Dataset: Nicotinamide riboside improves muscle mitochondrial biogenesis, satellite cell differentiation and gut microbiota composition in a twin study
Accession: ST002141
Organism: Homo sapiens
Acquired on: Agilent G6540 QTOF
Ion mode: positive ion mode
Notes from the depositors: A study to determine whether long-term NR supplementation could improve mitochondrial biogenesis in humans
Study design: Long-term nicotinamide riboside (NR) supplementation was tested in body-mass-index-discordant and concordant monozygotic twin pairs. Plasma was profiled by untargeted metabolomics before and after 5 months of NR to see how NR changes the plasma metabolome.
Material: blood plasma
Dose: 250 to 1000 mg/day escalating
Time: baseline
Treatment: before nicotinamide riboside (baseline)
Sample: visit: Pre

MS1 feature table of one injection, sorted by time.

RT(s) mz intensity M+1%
82 72.044 7.3e2 -
82 1589.049 1.2e3 85
82 302.196 1.0e3 -
82 341.307 5.8e2 -
83 1567.062 2.0e3 84
83 169.096 1.1e3 -
83 152.022 6.4e2 -
83 381.340 6.3e2 -
83 1098.629 5.5e2 -
83 1084.674 5.0e2 -
83 1082.659 4.1e2 -
84 1565.048 1.7e3 59
84 396.162 1.2e3 -
84 330.227 8.8e2 -
84 672.288 7.9e2 -
84 339.288 7.2e2 -
84 534.356 7.0e2 -
84 1587.029 6.9e2 66
84 621.271 6.6e2 -
84 785.581 6.4e2 -
84 1071.162 6.0e2 87
84 563.329 6.0e2 -
84 231.144 5.1e2 -
84 416.316 1.0e3 -
84 1055.704 8.9e2 -
84 1053.688 8.6e2 -
84 532.335 7.4e2 -
84 525.277 6.9e2 -
84 350.180 5.9e2 -
84 1279.912 5.6e2 -
85 512.415 2.2e3 -
85 987.641 1.7e3 73
85 247.173 1.4e3 -
85 1051.673 7.5e2 81
85 333.299 5.8e2 -
85 1094.608 5.3e2 -
85 1559.006 1.8e3 -
85 1561.024 1.7e3 87
85 578.396 7.1e2 -
85 582.254 5.4e2 -
85 1277.904 5.2e2 -
86 1028.694 2.2e3 -
86 1080.602 2.2e3 73
86 963.642 1.2e3 -
86 1068.586 7.7e2 -
86 255.146 5.4e2 -
87 1031.134 1.0e3 51
87 1532.988 8.5e2 94
87 1053.628 8.1e2 105
87 582.423 5.2e2 -
87 499.218 4.0e2 -
87 313.274 2.3e3 30
87 1030.129 9.1e2 -
87 1277.799 5.5e2 -
87 670.326 5.5e2 -
88 1508.989 1.4e3 92
88 104.107 1.1e3 -
88 599.441 6.4e2 -
88 1266.297 6.0e2 -
88 554.392 2.0e3 39
88 497.214 9.0e2 -
88 770.464 7.7e2 121
88 318.228 6.2e2 -
88 384.774 6.2e2 -
88 671.325 6.0e2 -
88 157.134 5.5e2 -
88 782.968 5.2e2 -
88 523.800 4.8e2 -
89 595.258 1.5e3 -
89 1044.583 1.3e3 72
89 596.263 1.1e3 -
89 1484.987 9.1e2 98
89 1253.902 5.4e2 83
89 476.309 5.3e2 -
89 378.330 4.9e2 -
89 195.185 4.8e2 -
90 1011.639 1.8e3 57
90 283.239 4.9e2 -
90 1001.666 2.2e3 50
90 975.646 2.0e3 76
90 506.359 1.9e3 27
90 532.281 1.1e3 -
90 105.954 1.1e3 -
90 585.225 8.7e2 -
90 208.133 7.9e2 -
90 316.321 5.3e2 -
90 220.132 4.3e2 -
90 811.599 4.1e2 -
91 227.175 1.4e3 -
91 586.273 6.1e2 -
91 158.103 6.1e2 -
91 234.221 5.5e2 -
91 710.206 5.2e2 -
91 560.312 4.6e2 -
91 290.286 4.0e2 -
92 504.305 1.5e3 -
92 574.315 1.0e3 34
92 1206.427 8.5e2 -
92 199.132 8.3e2 -
92 210.160 6.1e2 -
92 1124.500 5.8e2 88
92 631.174 5.6e2 -
92 834.598 5.3e2 -
92 440.382 5.3e2 -
92 229.196 4.5e2 -
92 1127.515 4.3e2 -
92 59.061 4.2e2 -
92 154.061 2.3e3 -
92 181.083 1.7e3 -
92 504.340 1.2e3 -
92 538.538 5.8e2 -
92 630.182 4.4e2 -
92 632.183 4.4e2 -
92 584.259 4.3e2 -
92 675.544 4.1e2 -
92 1204.428 3.9e2 -
93 159.027 1.8e3 -
93 273.084 1.7e3 -
93 711.099 5.9e2 48
93 170.094 5.1e2 -
93 532.438 4.4e2 -
93 181.169 4.3e2 -
93 396.362 4.2e2 -
93 203.061 4.0e2 -
93 226.178 8.3e2 -
93 815.008 5.9e2 -
93 515.409 5.2e2 -
93 454.373 4.0e2 -
94 663.454 2.2e3 -
94 151.096 2.1e3 -
94 146.060 1.5e3 -
94 144.080 9.1e2 -
94 935.609 8.5e2 -
94 118.063 6.2e2 -
94 111.055 4.9e2 -
95 143.073 8.2e2 -
95 506.266 8.1e2 -
95 172.097 7.1e2 -
95 358.091 6.2e2 -
95 168.122 6.0e2 -
95 475.282 5.9e2 -
95 450.296 4.9e2 -
95 382.137 4.6e2 -
95 276.196 1.2e3 31
95 434.204 9.3e2 -
95 347.234 8.7e2 -
95 547.362 5.2e2 -
95 289.292 4.5e2 -
95 269.149 4.1e2 -
96 464.283 2.0e3 -
96 205.065 6.3e2 -
96 139.050 5.5e2 -
96 133.076 5.0e2 -
96 354.338 4.8e2 -
96 522.285 9.0e2 31
96 500.305 8.1e2 48
96 312.157 7.8e2 -
97 540.366 1.2e3 48
97 104.107 6.2e2 -
97 571.458 5.9e2 -
97 182.083 3.9e2 -
98 466.290 9.1e2 38
98 565.565 7.3e2 -
98 454.366 5.4e2 -
98 584.334 4.9e2 -
98 659.516 4.8e2 -
98 358.096 4.1e2 -
98 257.150 2.1e3 -
98 497.424 8.8e2 -
98 279.132 8.3e2 -
98 344.227 4.7e2 -
99 454.330 1.1e3 -
99 371.168 7.8e2 -
99 171.149 5.1e2 -
99 595.259 4.4e2 -
99 174.124 3.9e2 -
99 226.180 1.0e3 -
99 109.076 4.6e2 -
99 528.433 3.9e2 -
100 242.223 6.1e2 -
100 111.091 4.3e2 -
100 213.139 4.3e2 -
101 488.310 1.1e3 -
101 229.199 7.4e2 -
101 136.049 6.3e2 -
101 193.143 4.7e2 -
101 301.118 6.6e2 -
101 142.095 4.9e2 -
101 538.349 3.9e2 -
102 288.290 2.0e3 -
102 777.693 9.5e2 -
102 453.398 7.9e2 -
102 679.511 6.4e2 -
102 162.127 5.7e2 -
103 377.326 1.0e3 -
103 257.223 7.8e2 -
103 486.297 6.4e2 -
103 214.181 6.3e2 -
103 280.238 5.5e2 -
103 585.228 3.9e2 -
